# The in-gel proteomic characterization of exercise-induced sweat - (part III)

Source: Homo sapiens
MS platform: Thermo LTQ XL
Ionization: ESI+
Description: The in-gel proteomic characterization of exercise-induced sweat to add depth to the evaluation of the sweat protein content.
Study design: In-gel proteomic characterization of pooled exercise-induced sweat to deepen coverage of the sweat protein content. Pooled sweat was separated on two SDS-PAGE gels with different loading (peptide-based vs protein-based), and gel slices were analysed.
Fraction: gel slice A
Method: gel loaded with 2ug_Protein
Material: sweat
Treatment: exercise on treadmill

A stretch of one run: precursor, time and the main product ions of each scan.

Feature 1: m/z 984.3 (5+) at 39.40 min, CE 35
1243.0, 100; 1242.3, 26; 1236.8, 16; 1197.7, 9; 1193.6, 17; 1177.5, 9; 1176.6, 9; 1175.6, 8; 1125.0, 8; 1113.4, 17; 1080.5, 47; 1076.3, 8; 1051.1, 8; 1013.6, 24; 967.8, 24; 932.4, 92; 928.2, 17; 911.2, 14

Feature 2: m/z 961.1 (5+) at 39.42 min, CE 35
1304.1, 7; 1265.9, 4; 1237.1, 4; 1204.0, 100; 1148.5, 20; 1147.4, 3; 1144.2, 11; 1143.4, 4; 1079.5, 3; 1076.4, 3; 943.4, 4; 928.1, 3; 911.3, 9; 903.6, 13; 903.0, 10; 746.7, 7; 653.5, 4; 588.4, 3

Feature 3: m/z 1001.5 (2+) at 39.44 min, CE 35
1300.8, 19; 1188.8, 19; 1187.7, 56; 1070.7, 20; 1046.8, 18; 1045.7, 73; 984.7, 12; 984.0, 17; 983.4, 10; 944.3, 100; 935.5, 16; 933.6, 16; 932.6, 63; 846.6, 9; 845.5, 27; 829.8, 87; 758.5, 32; 685.2, 9

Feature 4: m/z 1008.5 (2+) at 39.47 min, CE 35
1314.8, 17; 1227.1, 28; 1202.8, 26; 1201.8, 49; 1084.6, 25; 1046.7, 21; 1045.7, 56; 991.4, 20; 972.6, 15; 971.6, 34; 951.4, 100; 942.8, 10; 933.6, 16; 932.6, 62; 845.6, 26; 836.8, 92; 780.2, 16; 758.5, 26

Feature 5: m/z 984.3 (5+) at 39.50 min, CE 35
1242.9, 100; 1237.0, 12; 1197.7, 13; 1194.6, 9; 1193.5, 16; 1176.8, 8; 1175.9, 8; 1113.0, 10; 1080.4, 36; 1074.5, 7; 1051.3, 10; 1013.5, 18; 967.8, 22; 957.2, 8; 932.4, 86; 928.4, 9; 927.6, 9; 911.4, 13

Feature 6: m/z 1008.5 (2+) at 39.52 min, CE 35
1314.8, 20; 1226.7, 14; 1202.8, 19; 1201.8, 53; 1084.7, 28; 1046.7, 20; 1045.7, 63; 991.5, 28; 972.6, 16; 971.5, 42; 951.8, 53; 951.2, 65; 942.4, 17; 933.6, 19; 932.5, 63; 845.5, 26; 836.8, 100; 758.5, 30

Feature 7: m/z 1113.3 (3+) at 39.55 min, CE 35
1438.4, 20; 1437.6, 100; 1429.3, 14; 1428.6, 16; 1389.1, 6; 1202.6, 10; 1201.6, 18; 1147.4, 10; 1096.3, 8; 1045.6, 15; 1038.2, 18; 998.7, 18; 958.9, 18; 951.2, 13; 932.5, 16; 845.6, 7; 836.8, 15; 758.6, 7

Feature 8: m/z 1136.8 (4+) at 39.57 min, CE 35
1670.1, 53; 1669.4, 25; 1445.2, 100; 1439.3, 17; 1426.4, 18; 1425.7, 13; 1407.1, 11; 1352.9, 44; 1319.4, 12; 1318.8, 13; 1265.7, 22; 1242.1, 19; 1218.4, 18; 1113.6, 49; 1109.0, 8; 1108.3, 7; 1084.2, 25; 1079.7, 20

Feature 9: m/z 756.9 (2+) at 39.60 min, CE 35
1234.7, 33; 1135.7, 68; 1060.6, 24; 1039.2, 32; 1021.7, 24; 1020.8, 69; 1003.8, 24; 995.7, 27; 961.3, 30; 919.6, 62; 791.6, 42; 744.6, 47; 739.5, 45; 738.7, 100; 660.2, 56; 639.5, 36; 587.7, 24; 474.5, 29

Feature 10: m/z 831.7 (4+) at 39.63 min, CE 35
1283.9, 26; 1108.8, 23; 1069.2, 23; 1058.1, 29; 1009.0, 32; 1001.7, 68; 881.7, 25; 818.6, 100; 817.7, 32; 816.6, 40; 815.6, 22; 798.2, 32; 780.4, 64; 773.2, 28; 759.6, 44; 758.5, 52; 653.1, 23; 379.9, 23

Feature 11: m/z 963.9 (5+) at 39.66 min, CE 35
1308.6, 7; 1270.7, 7; 1204.0, 100; 1176.0, 4; 1171.6, 6; 1152.1, 14; 1151.4, 7; 1147.4, 11; 949.4, 4; 946.6, 4; 945.7, 5; 931.7, 4; 911.8, 6; 911.0, 7; 903.4, 25; 746.6, 10; 653.5, 5; 604.0, 5

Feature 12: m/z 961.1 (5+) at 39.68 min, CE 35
1304.5, 7; 1303.9, 6; 1237.7, 6; 1204.5, 58; 1203.9, 100; 1177.1, 5; 1173.4, 6; 1168.7, 5; 1148.8, 19; 1148.1, 19; 1144.1, 22; 1076.5, 6; 928.6, 6; 918.9, 5; 911.4, 9; 903.4, 34; 746.4, 7; 653.6, 6

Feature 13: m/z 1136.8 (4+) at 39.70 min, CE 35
1676.6, 9; 1670.1, 50; 1669.3, 25; 1445.2, 100; 1439.4, 13; 1426.0, 27; 1407.2, 11; 1353.1, 21; 1352.5, 26; 1326.0, 9; 1319.6, 9; 1318.9, 17; 1265.8, 17; 1242.2, 14; 1218.2, 13; 1113.6, 41; 1084.1, 29; 1079.8, 30

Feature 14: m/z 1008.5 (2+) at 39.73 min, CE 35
1314.9, 27; 1227.2, 58; 1202.8, 27; 1201.7, 81; 1084.7, 35; 1046.6, 28; 1045.6, 90; 991.4, 38; 990.6, 29; 971.7, 66; 951.8, 79; 951.1, 86; 933.6, 29; 932.5, 99; 845.6, 39; 837.2, 62; 836.6, 100; 758.5, 43

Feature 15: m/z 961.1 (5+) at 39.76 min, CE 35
1304.4, 8; 1266.1, 5; 1237.3, 5; 1204.2, 100; 1168.9, 5; 1148.7, 21; 1148.1, 7; 1144.2, 11; 1079.4, 3; 1076.5, 4; 1074.9, 3; 935.1, 4; 928.4, 5; 911.8, 4; 911.2, 3; 903.5, 28; 746.5, 5; 653.6, 5

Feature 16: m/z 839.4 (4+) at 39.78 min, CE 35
1299.1, 31; 1200.1, 14; 1077.4, 16; 1016.7, 25; 987.9, 14; 959.4, 15; 896.6, 20; 860.3, 30; 854.5, 17; 826.1, 100; 822.1, 14; 821.2, 21; 808.5, 42; 770.9, 76; 770.1, 16; 758.6, 75; 605.6, 14; 379.9, 14

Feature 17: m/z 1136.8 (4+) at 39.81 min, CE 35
1670.5, 34; 1669.6, 48; 1445.9, 44; 1445.1, 100; 1439.5, 26; 1426.0, 27; 1353.2, 63; 1352.6, 20; 1319.2, 26; 1242.9, 14; 1242.3, 14; 1218.3, 23; 1119.4, 17; 1114.2, 16; 1113.5, 41; 1109.1, 24; 1084.4, 38; 1079.7, 30

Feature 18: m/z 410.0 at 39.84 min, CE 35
393.0, 7; 392.1, 19; 391.0, 13; 365.2, 3; 364.0, 2; 351.1, 3; 350.1, 67; 296.0, 3; 266.0, 100; 265.1, 55; 264.0, 31; 232.0, 99; 210.0, 4; 200.0, 25; 199.1, 3; 186.0, 28; 184.1, 19; 155.9, 8

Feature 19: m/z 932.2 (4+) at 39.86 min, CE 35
1210.3, 10; 1205.4, 11; 1204.7, 10; 1156.0, 41; 1153.7, 17; 1150.3, 57; 1113.6, 61; 1112.9, 24; 1107.4, 12; 1080.3, 100; 1074.9, 12; 1051.3, 31; 1013.6, 33; 975.6, 19; 967.6, 11; 914.5, 19; 911.4, 13; 910.5, 10

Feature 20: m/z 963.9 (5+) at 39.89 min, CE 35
1308.8, 6; 1270.6, 7; 1206.7, 5; 1204.2, 100; 1203.6, 57; 1198.0, 6; 1172.0, 7; 1151.9, 23; 1147.6, 13; 1126.2, 7; 1108.1, 5; 1094.3, 7; 946.4, 9; 937.8, 7; 911.2, 7; 903.3, 31; 746.8, 11; 653.6, 7

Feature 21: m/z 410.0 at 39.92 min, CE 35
393.0, 7; 392.0, 20; 391.0, 12; 373.3, 3; 367.6, 4; 366.2, 3; 365.1, 2; 351.0, 4; 350.0, 72; 266.0, 95; 265.0, 34; 264.0, 29; 232.0, 100; 210.0, 3; 200.0, 23; 186.0, 28; 184.1, 17; 156.0, 6

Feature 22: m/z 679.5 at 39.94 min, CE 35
661.5, 100; 643.6, 5; 569.6, 3; 562.4, 4; 552.5, 2; 453.4, 4; 452.3, 7; 436.4, 4; 435.3, 21; 336.2, 7; 335.4, 2; 326.4, 4; 226.2, 3; 210.2, 3; 209.2, 7

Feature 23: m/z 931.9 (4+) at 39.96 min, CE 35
1205.1, 17; 1156.6, 17; 1156.0, 36; 1150.9, 26; 1150.2, 55; 1125.4, 18; 1113.5, 90; 1080.6, 100; 1080.0, 30; 1074.3, 19; 1051.7, 35; 1014.1, 21; 1013.4, 24; 975.8, 19; 967.8, 19; 914.7, 14; 913.8, 15; 911.7, 16

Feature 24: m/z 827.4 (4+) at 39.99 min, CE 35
1027.8, 48; 1002.2, 62; 1001.5, 70; 993.9, 29; 993.0, 37; 948.6, 40; 944.4, 36; 882.1, 36; 816.7, 54; 814.8, 62; 811.6, 41; 810.4, 100; 809.5, 69; 807.8, 36; 773.3, 100; 763.3, 40; 759.6, 32; 758.5, 51

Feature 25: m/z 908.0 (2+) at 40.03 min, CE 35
1325.9, 5; 1324.8, 12; 1237.6, 5; 1150.7, 7; 1038.6, 34; 1037.6, 100; 890.6, 4; 889.8, 5; 778.3, 11; 761.4, 6; 760.4, 27; 742.3, 12; 699.4, 7; 673.2, 6; 665.3, 4; 647.4, 5; 629.2, 4; 560.2, 4

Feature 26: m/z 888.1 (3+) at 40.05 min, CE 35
1201.9, 40; 1201.2, 31; 1173.4, 21; 1172.7, 17; 1116.3, 34; 1115.7, 26; 1065.4, 100; 1009.3, 66; 1008.6, 73; 951.4, 53; 932.5, 18; 877.0, 61; 876.4, 40; 871.0, 69; 836.9, 21; 780.3, 18; 758.5, 19; 601.5, 19

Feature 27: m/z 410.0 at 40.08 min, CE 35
393.1, 9; 392.1, 16; 391.4, 12; 390.5, 5; 368.9, 4; 365.3, 3; 351.1, 4; 350.0, 70; 296.1, 3; 266.1, 97; 265.0, 48; 264.0, 32; 232.0, 100; 210.0, 5; 200.1, 25; 186.0, 31; 184.0, 16; 156.1, 9

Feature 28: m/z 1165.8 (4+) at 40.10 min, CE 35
1728.2, 29; 1484.5, 16; 1483.7, 20; 1392.1, 24; 1391.2, 25; 1358.1, 26; 1304.4, 15; 1281.3, 17; 1257.1, 47; 1219.4, 13; 1218.7, 18; 1152.9, 50; 1152.2, 100; 1151.5, 19; 1148.6, 20; 1134.7, 20; 1113.5, 15; 1108.9, 18

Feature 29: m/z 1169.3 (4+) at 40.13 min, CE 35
1735.5, 18; 1734.6, 20; 1491.3, 16; 1396.0, 19; 1362.9, 18; 1362.2, 18; 1285.4, 12; 1261.9, 37; 1224.2, 11; 1223.5, 14; 1194.7, 16; 1157.2, 100; 1156.5, 34; 1152.5, 26; 1151.5, 39; 1117.1, 22; 1116.4, 12; 1112.3, 17

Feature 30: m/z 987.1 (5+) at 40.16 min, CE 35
1243.2, 54; 1242.6, 82; 1236.8, 19; 1207.4, 20; 1201.0, 16; 1190.5, 10; 1189.4, 9; 1124.9, 10; 1113.4, 19; 1080.3, 46; 1074.3, 9; 1051.2, 18; 1013.7, 25; 967.9, 22; 932.4, 100; 928.1, 24; 911.3, 14; 848.0, 9

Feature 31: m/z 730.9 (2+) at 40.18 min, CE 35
1314.6, 27; 1201.4, 14; 1133.8, 34; 1054.7, 15; 1020.7, 100; 925.5, 11; 908.6, 13; 906.5, 29; 778.6, 24; 722.0, 10; 721.4, 19; 713.3, 23; 712.3, 21; 649.6, 14; 623.8, 48; 536.5, 25; 441.0, 11; 407.3, 22

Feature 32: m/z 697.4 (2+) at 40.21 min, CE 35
1104.6, 15; 1035.6, 66; 976.6, 10; 958.2, 10; 922.7, 85; 829.5, 26; 811.2, 26; 807.5, 32; 793.6, 10; 679.5, 42; 678.5, 46; 618.5, 12; 609.5, 17; 565.4, 100; 536.1, 11; 508.0, 10; 472.3, 12; 418.3, 39

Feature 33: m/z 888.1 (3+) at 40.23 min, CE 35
1202.4, 19; 1201.5, 61; 1192.6, 18; 1173.0, 41; 1116.0, 50; 1066.0, 44; 1065.2, 66; 1009.3, 84; 1008.6, 73; 951.3, 53; 933.5, 18; 932.6, 19; 876.8, 100; 871.3, 37; 870.6, 60; 837.2, 15; 758.5, 22; 601.4, 18

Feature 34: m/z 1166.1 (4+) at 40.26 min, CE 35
1728.6, 15; 1727.8, 23; 1484.2, 25; 1391.7, 56; 1357.9, 29; 1304.2, 16; 1280.8, 31; 1274.9, 14; 1257.1, 40; 1219.2, 30; 1190.5, 17; 1152.8, 75; 1152.2, 100; 1148.6, 20; 1146.8, 21; 1134.5, 21; 1113.2, 28; 1108.9, 16

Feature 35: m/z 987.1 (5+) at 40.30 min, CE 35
1434.5, 8; 1242.7, 100; 1236.7, 14; 1207.5, 13; 1190.5, 7; 1189.5, 7; 1124.8, 8; 1113.1, 10; 1080.3, 35; 1013.6, 13; 969.7, 13; 968.8, 8; 967.8, 28; 956.5, 7; 946.5, 7; 932.3, 49; 927.7, 14; 911.1, 12

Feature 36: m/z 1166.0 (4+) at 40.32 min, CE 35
1727.7, 18; 1484.8, 11; 1483.9, 14; 1391.6, 28; 1358.1, 13; 1304.5, 24; 1280.8, 24; 1257.2, 32; 1219.2, 30; 1190.0, 18; 1152.6, 100; 1151.8, 33; 1148.7, 21; 1147.8, 11; 1146.6, 16; 1113.2, 13; 1108.9, 12; 989.7, 15

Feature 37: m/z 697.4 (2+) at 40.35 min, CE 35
1035.6, 62; 958.5, 36; 922.5, 83; 829.4, 45; 811.6, 38; 807.4, 32; 688.4, 30; 680.6, 16; 679.5, 91; 678.5, 82; 674.6, 23; 661.3, 19; 618.4, 21; 609.3, 30; 565.4, 100; 536.1, 18; 454.1, 19; 418.3, 48

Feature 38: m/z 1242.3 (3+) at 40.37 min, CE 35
1620.1, 100; 1576.3, 37; 1520.6, 54; 1519.8, 47; 1463.1, 64; 1462.3, 31; 1419.7, 38; 1418.9, 35; 1279.0, 33; 1225.5, 29; 1224.6, 30; 1206.6, 53; 1205.2, 37; 1198.9, 59; 1150.8, 41; 1124.9, 35; 1107.6, 45; 911.3, 33

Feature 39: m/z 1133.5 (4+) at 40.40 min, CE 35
1670.0, 87; 1669.2, 20; 1440.9, 74; 1440.3, 100; 1434.2, 20; 1426.5, 17; 1425.9, 22; 1402.4, 23; 1348.1, 72; 1314.3, 44; 1261.4, 19; 1213.6, 23; 1115.1, 31; 1113.8, 77; 1107.6, 17; 1080.7, 31; 1076.3, 30; 1071.8, 22

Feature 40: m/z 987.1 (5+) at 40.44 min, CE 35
1243.0, 100; 1242.3, 26; 1237.0, 14; 1207.5, 17; 1201.2, 9; 1190.6, 10; 1124.9, 7; 1113.2, 14; 1081.0, 7; 1080.2, 31; 1076.4, 7; 1051.1, 9; 1013.5, 17; 967.9, 22; 932.4, 73; 928.4, 9; 911.3, 13; 848.1, 8

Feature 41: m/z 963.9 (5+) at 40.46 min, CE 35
1308.5, 6; 1270.9, 4; 1241.7, 5; 1204.0, 100; 1172.2, 5; 1154.7, 5; 1152.0, 19; 1147.5, 9; 1082.5, 5; 1076.5, 4; 1029.8, 5; 946.5, 12; 945.4, 4; 941.5, 6; 911.0, 8; 903.3, 22; 746.6, 7; 653.5, 7

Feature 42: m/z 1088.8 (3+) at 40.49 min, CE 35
1519.0, 29; 1454.5, 55; 1437.2, 18; 1397.7, 17; 1333.5, 100; 1324.1, 18; 1251.9, 68; 1194.6, 48; 1187.4, 47; 1072.8, 35; 1071.0, 33; 1036.2, 33; 1027.3, 22; 1016.3, 56; 1013.1, 27; 965.8, 17; 933.5, 19; 901.5, 17

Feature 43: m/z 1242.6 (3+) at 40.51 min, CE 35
1669.3, 61; 1619.6, 100; 1611.1, 31; 1576.4, 34; 1520.4, 29; 1519.6, 72; 1462.7, 60; 1419.0, 37; 1346.9, 34; 1278.6, 35; 1225.1, 62; 1224.2, 36; 1206.6, 36; 1204.9, 59; 1150.1, 68; 1124.9, 39; 1107.7, 52; 878.6, 33

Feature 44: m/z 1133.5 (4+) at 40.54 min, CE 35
1670.3, 48; 1669.4, 21; 1441.2, 32; 1440.5, 100; 1434.2, 11; 1425.9, 21; 1348.3, 55; 1315.2, 13; 1314.2, 24; 1261.1, 19; 1237.6, 22; 1175.7, 13; 1115.6, 22; 1114.3, 19; 1113.6, 40; 1107.9, 13; 1080.7, 36; 1076.2, 15

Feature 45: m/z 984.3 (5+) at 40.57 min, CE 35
1242.7, 100; 1236.9, 14; 1197.5, 5; 1193.5, 16; 1176.4, 6; 1175.5, 6; 1124.9, 7; 1113.3, 11; 1080.8, 8; 1080.1, 27; 1051.1, 8; 1013.4, 12; 968.3, 7; 967.6, 14; 932.3, 69; 927.8, 18; 911.3, 12; 841.1, 6

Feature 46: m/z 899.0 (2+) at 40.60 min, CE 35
1650.9, 61; 1537.9, 55; 1466.9, 46; 1353.9, 29; 1271.8, 26; 1138.6, 40; 1029.7, 42; 1010.5, 48; 1000.5, 26; 881.6, 36; 880.7, 94; 778.5, 39; 777.5, 100; 768.5, 26; 690.5, 36; 659.6, 54; 572.5, 20; 447.4, 23

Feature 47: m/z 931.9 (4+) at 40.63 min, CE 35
1205.0, 25; 1156.5, 35; 1155.9, 45; 1150.9, 54; 1150.1, 60; 1125.0, 21; 1114.3, 30; 1113.5, 87; 1112.8, 25; 1080.9, 91; 1080.1, 100; 1074.5, 23; 1051.6, 39; 1014.1, 35; 1013.4, 37; 967.8, 24; 914.7, 19; 911.3, 24

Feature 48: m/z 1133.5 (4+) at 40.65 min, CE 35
1669.9, 54; 1669.3, 43; 1440.9, 65; 1440.3, 100; 1434.5, 31; 1426.7, 22; 1402.5, 30; 1348.6, 22; 1347.9, 68; 1314.5, 41; 1261.0, 24; 1213.6, 29; 1171.6, 28; 1113.7, 58; 1112.1, 23; 1107.8, 24; 1080.8, 51; 1061.0, 23

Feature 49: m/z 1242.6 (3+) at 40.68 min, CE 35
1669.3, 27; 1619.8, 100; 1610.8, 22; 1576.3, 30; 1519.9, 69; 1492.9, 25; 1463.0, 37; 1462.2, 25; 1419.6, 24; 1418.6, 25; 1347.1, 28; 1224.8, 37; 1206.6, 33; 1204.9, 38; 1198.2, 27; 1150.2, 25; 1107.6, 34; 911.6, 22

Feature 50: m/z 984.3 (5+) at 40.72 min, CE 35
1242.9, 100; 1242.2, 12; 1237.0, 15; 1193.6, 15; 1177.6, 8; 1176.6, 8; 1175.6, 7; 1156.0, 7; 1124.9, 7; 1113.2, 13; 1080.4, 36; 1051.1, 8; 1013.6, 14; 968.3, 11; 967.6, 11; 932.4, 85; 928.0, 17; 911.2, 12

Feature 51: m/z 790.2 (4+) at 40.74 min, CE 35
1084.3, 32; 1075.7, 54; 1019.8, 75; 1011.0, 43; 991.6, 33; 934.0, 25; 896.1, 41; 878.5, 40; 869.6, 52; 850.4, 28; 805.6, 47; 772.5, 24; 771.7, 36; 766.5, 37; 741.3, 100; 735.6, 24; 732.1, 41; 711.2, 61

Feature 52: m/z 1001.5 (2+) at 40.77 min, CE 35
1301.9, 20; 1300.8, 22; 1188.8, 35; 1187.8, 72; 1070.6, 27; 1046.6, 29; 1045.6, 91; 984.3, 39; 944.8, 68; 944.1, 73; 935.6, 18; 933.5, 28; 932.5, 90; 887.3, 16; 845.5, 43; 830.3, 53; 829.6, 100; 758.5, 46

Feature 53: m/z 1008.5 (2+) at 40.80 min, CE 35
1314.8, 13; 1237.4, 20; 1226.8, 75; 1201.7, 50; 1171.7, 12; 1084.5, 26; 1045.7, 60; 990.5, 33; 989.5, 16; 972.5, 13; 971.6, 36; 951.4, 100; 933.6, 14; 932.5, 58; 928.3, 14; 845.5, 21; 836.8, 66; 758.4, 24

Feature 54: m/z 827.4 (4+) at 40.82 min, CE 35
1058.5, 26; 1028.5, 26; 1027.7, 55; 1002.4, 70; 1001.6, 57; 992.9, 34; 948.6, 41; 944.9, 25; 938.4, 24; 816.8, 28; 814.7, 29; 814.0, 26; 812.5, 33; 809.7, 60; 773.3, 100; 758.6, 43; 707.7, 40; 653.6, 26

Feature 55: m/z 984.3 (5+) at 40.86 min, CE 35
1242.8, 100; 1237.0, 10; 1197.8, 8; 1194.6, 6; 1193.5, 17; 1177.7, 7; 1176.6, 7; 1175.6, 6; 1125.0, 6; 1113.3, 15; 1080.3, 35; 1074.4, 8; 1051.3, 11; 1013.6, 15; 967.8, 18; 932.5, 85; 928.1, 12; 911.3, 12

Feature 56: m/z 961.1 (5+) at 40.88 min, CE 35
1303.8, 7; 1237.0, 7; 1204.1, 100; 1203.4, 6; 1176.5, 5; 1151.2, 7; 1148.4, 27; 1147.6, 7; 1144.0, 17; 1119.7, 5; 1027.6, 12; 942.2, 5; 941.2, 5; 928.0, 6; 911.3, 11; 903.4, 24; 746.4, 7; 653.8, 6

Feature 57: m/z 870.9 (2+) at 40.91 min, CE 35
1339.6, 12; 1337.9, 11; 1336.8, 58; 1235.7, 15; 1106.7, 16; 991.7, 26; 853.3, 62; 852.3, 18; 839.1, 100; 830.3, 26; 828.6, 26; 816.7, 26; 807.6, 12; 715.5, 47; 628.6, 17; 515.4, 29; 402.3, 31; 387.1, 12

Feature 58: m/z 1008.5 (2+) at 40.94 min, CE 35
1314.8, 18; 1227.1, 32; 1202.8, 18; 1201.7, 52; 1084.6, 25; 1046.6, 17; 1045.6, 48; 991.9, 14; 990.9, 24; 972.6, 14; 971.5, 41; 951.4, 100; 933.6, 21; 932.5, 57; 845.5, 24; 837.3, 30; 836.6, 74; 758.5, 25

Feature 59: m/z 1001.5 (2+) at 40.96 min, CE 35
1300.9, 22; 1202.8, 19; 1187.8, 74; 1070.7, 21; 1046.7, 27; 1045.6, 78; 983.9, 38; 982.6, 28; 956.7, 16; 944.3, 69; 943.6, 39; 933.7, 26; 932.5, 82; 845.6, 32; 837.3, 28; 829.7, 100; 773.1, 17; 758.5, 35

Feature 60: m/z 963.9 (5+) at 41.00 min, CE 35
1332.7, 4; 1309.2, 4; 1308.5, 4; 1270.6, 4; 1241.7, 4; 1204.2, 100; 1203.5, 6; 1172.4, 4; 1171.6, 3; 1152.1, 21; 1147.8, 10; 1082.8, 3; 938.1, 5; 911.3, 7; 903.5, 25; 902.8, 3; 746.4, 5; 653.6, 4

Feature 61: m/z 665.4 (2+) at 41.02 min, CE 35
1183.6, 12; 1102.7, 100; 1084.6, 17; 1082.6, 10; 987.7, 33; 884.4, 14; 874.6, 57; 759.6, 18; 655.4, 34; 648.2, 13; 647.2, 20; 646.4, 30; 559.4, 21; 456.2, 11; 446.2, 24; 375.3, 12; 343.2, 9; 228.0, 14

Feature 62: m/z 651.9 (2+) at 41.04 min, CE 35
1156.4, 22; 1138.6, 14; 1102.6, 100; 1057.5, 24; 987.6, 32; 928.6, 24; 874.6, 68; 857.5, 16; 839.5, 16; 759.5, 36; 744.4, 15; 726.4, 16; 672.5, 14; 559.4, 43; 544.2, 18; 446.4, 39; 375.3, 22; 316.1, 24

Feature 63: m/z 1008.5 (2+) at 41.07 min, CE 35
1315.0, 23; 1237.4, 22; 1227.2, 29; 1226.6, 64; 1201.8, 67; 1084.6, 37; 1045.7, 72; 991.4, 38; 990.5, 27; 971.6, 51; 951.7, 31; 951.1, 78; 942.4, 20; 932.6, 70; 845.6, 30; 836.7, 100; 780.1, 24; 758.6, 29

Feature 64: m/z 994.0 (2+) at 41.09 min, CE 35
1472.7, 63; 1454.8, 41; 1385.8, 47; 1298.8, 19; 1253.3, 40; 1252.3, 86; 1090.7, 23; 1089.7, 25; 976.5, 83; 975.5, 100; 939.7, 59; 935.8, 38; 933.8, 21; 928.2, 35; 919.3, 51; 910.0, 24; 862.5, 20; 515.3, 25

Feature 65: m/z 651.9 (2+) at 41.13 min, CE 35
1156.6, 19; 1102.6, 100; 1057.6, 17; 987.7, 14; 928.4, 27; 910.5, 15; 874.5, 55; 857.6, 16; 839.5, 16; 759.6, 27; 726.2, 17; 634.1, 16; 633.2, 22; 559.3, 38; 446.4, 45; 375.3, 22; 357.3, 15; 316.2, 22

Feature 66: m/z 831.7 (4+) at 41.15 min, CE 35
1284.1, 19; 1069.8, 20; 1058.1, 26; 1009.1, 19; 1002.3, 47; 1001.6, 59; 818.7, 100; 817.7, 22; 816.7, 22; 815.9, 19; 814.4, 24; 780.5, 33; 773.0, 27; 760.3, 27; 759.4, 21; 758.4, 43; 596.9, 22; 379.9, 19

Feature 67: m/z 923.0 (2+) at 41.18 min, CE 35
1342.7, 4; 1271.7, 10; 1173.7, 10; 1172.7, 28; 1060.7, 32; 1059.6, 100; 1041.5, 4; 787.5, 12; 786.4, 46; 758.4, 5; 741.4, 5; 674.5, 5; 673.4, 30; 672.8, 4; 628.4, 4; 623.3, 4; 574.4, 4; 560.2, 6

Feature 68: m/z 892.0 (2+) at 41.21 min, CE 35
1186.7, 19; 1087.6, 100; 877.2, 5; 874.6, 14; 873.5, 28; 868.4, 4; 864.8, 4; 834.5, 4; 832.1, 4; 826.2, 5; 825.4, 4; 771.6, 4; 771.0, 41; 728.6, 7; 696.3, 33; 678.3, 11; 579.4, 7; 454.2, 5

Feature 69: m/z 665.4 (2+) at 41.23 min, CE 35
1102.8, 100; 1084.7, 20; 987.5, 20; 874.7, 46; 854.1, 27; 797.0, 21; 759.6, 35; 739.9, 44; 655.8, 24; 648.3, 18; 647.2, 62; 646.3, 40; 629.4, 53; 566.4, 24; 559.5, 23; 516.3, 32; 446.4, 43; 228.0, 21

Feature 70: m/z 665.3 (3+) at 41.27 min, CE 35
1102.6, 90; 987.8, 39; 910.7, 26; 874.6, 48; 863.6, 22; 855.5, 24; 759.4, 22; 740.0, 100; 656.1, 25; 647.8, 26; 647.1, 33; 629.4, 90; 595.4, 25; 566.5, 42; 559.4, 24; 516.4, 68; 501.9, 37; 446.4, 26

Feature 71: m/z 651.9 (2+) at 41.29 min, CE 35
1156.6, 21; 1102.8, 100; 1057.3, 22; 987.6, 31; 928.4, 25; 874.5, 66; 857.5, 17; 759.7, 40; 726.2, 19; 633.9, 41; 633.1, 35; 631.1, 19; 630.4, 56; 559.5, 30; 446.3, 43; 375.3, 21; 316.1, 29; 246.0, 18

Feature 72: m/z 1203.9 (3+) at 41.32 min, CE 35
1611.6, 53; 1562.6, 87; 1561.5, 100; 1553.8, 25; 1552.9, 30; 1462.6, 50; 1461.6, 52; 1405.4, 31; 1404.5, 48; 1361.8, 35; 1188.9, 28; 1186.7, 56; 1185.7, 34; 1175.3, 26; 1171.7, 33; 1170.8, 38; 1117.3, 27; 1111.6, 50

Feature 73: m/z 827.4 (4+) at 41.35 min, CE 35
1028.3, 41; 1027.4, 34; 1002.4, 73; 1001.6, 80; 993.2, 32; 948.2, 46; 944.4, 62; 816.8, 36; 816.0, 37; 815.2, 33; 814.2, 73; 810.1, 85; 809.3, 52; 808.2, 47; 805.7, 32; 773.3, 100; 758.5, 60; 707.8, 38

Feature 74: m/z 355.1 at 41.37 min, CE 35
339.2, 3; 337.1, 6; 336.2, 2; 285.1, 12; 284.4, 3; 267.0, 100
